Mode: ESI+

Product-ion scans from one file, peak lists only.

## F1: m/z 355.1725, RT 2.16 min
* 98.9399=6
* 106.0652=100
* 123.9224=6
* 221.1478=8
* 332.4100=7

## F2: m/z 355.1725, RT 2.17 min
* 106.0650=100
* 108.7093=9
* 221.1434=17

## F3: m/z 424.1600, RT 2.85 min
* 107.0491=100

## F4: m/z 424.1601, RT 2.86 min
* 107.0491=100
* 215.7859=4
* 304.2512=1

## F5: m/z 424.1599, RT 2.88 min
* 64.0918=1
* 93.0959=1
* 107.0491=100
* 115.0691=1
* 215.7803=1
* 221.1244=1
* 361.1654=1

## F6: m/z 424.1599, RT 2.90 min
* 107.0492=100
* 125.0739=3
* 180.0109=3
* 360.3541=3

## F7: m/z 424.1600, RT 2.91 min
* 107.0491=100
* 179.8691=2
* 215.7811=4
* 215.8050=6
* 279.3184=3
* 317.7456=2

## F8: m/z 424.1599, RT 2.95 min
* 53.9807=5
* 63.8914=4
* 75.0552=4
* 107.0491=100
* 302.0993=5

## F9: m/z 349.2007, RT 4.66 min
* 69.0696=63
* 115.9816=64
* 128.0844=61
* 163.1113=100
* 310.8860=79
* 349.1967=71

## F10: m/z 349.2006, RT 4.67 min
* 89.1228=64
* 95.0493=73
* 109.8922=65
* 135.0796=84
* 149.0945=73
* 163.1123=95
* 221.1282=100
* 244.8953=70

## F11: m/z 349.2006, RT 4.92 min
* 121.0643=100
* 163.1080=81
* 349.1980=84

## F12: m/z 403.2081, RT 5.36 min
* 67.0546=100
* 81.0695=83
* 98.0488=58
* 119.0857=78
* 221.1394=71

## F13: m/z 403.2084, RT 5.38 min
* 81.0698=7
* 96.0957=6
* 215.9818=42
* 268.7684=7
* 353.1693=9
* 403.2119=100

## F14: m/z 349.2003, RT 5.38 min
* 95.0492=60
* 114.9853=62
* 133.1019=68
* 152.1698=60
* 221.1356=100
* 265.3135=60

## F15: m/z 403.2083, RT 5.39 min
* 51.0138=71
* 88.0352=72
* 99.8560=76
* 123.1555=68
* 215.9721=100
* 216.1555=78
* 314.7551=72
* 353.3173=87
* 358.9062=77

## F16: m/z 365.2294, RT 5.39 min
* 53.9472=60
* 58.0042=71
* 72.1070=72
* 221.1498=100
* 299.2901=78

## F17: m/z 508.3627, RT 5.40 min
* 107.7650=24
* 109.6690=23
* 131.0857=26
* 147.1169=50
* 176.0509=22
* 216.3899=100
* 262.4775=25
* 354.5684=23

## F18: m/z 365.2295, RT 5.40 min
* 104.9024=86
* 156.0142=73
* 221.1483=100
* 341.8886=76

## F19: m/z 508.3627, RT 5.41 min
* 58.0421=18
* 93.0701=18
* 131.0856=18
* 147.1166=37
* 165.1275=35
* 215.2082=100
* 215.2340=42
* 274.2592=19
* 304.2600=23

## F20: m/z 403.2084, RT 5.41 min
* 65.8329=98
* 86.3446=69
* 96.8434=76
* 108.2589=84
* 124.8057=80
* 152.4055=85
* 162.8176=84
* 182.7250=100
* 221.1497=94
* 369.1960=83

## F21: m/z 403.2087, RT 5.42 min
* 67.9706=23
* 215.9772=68
* 216.0012=42
* 403.2087=100

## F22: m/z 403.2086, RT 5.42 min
* 54.3644=91
* 139.0903=100

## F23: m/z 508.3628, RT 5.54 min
* 59.8168=74
* 60.7738=83
* 65.3915=96
* 74.5853=78
* 78.8913=98
* 164.2640=100
* 300.3388=99
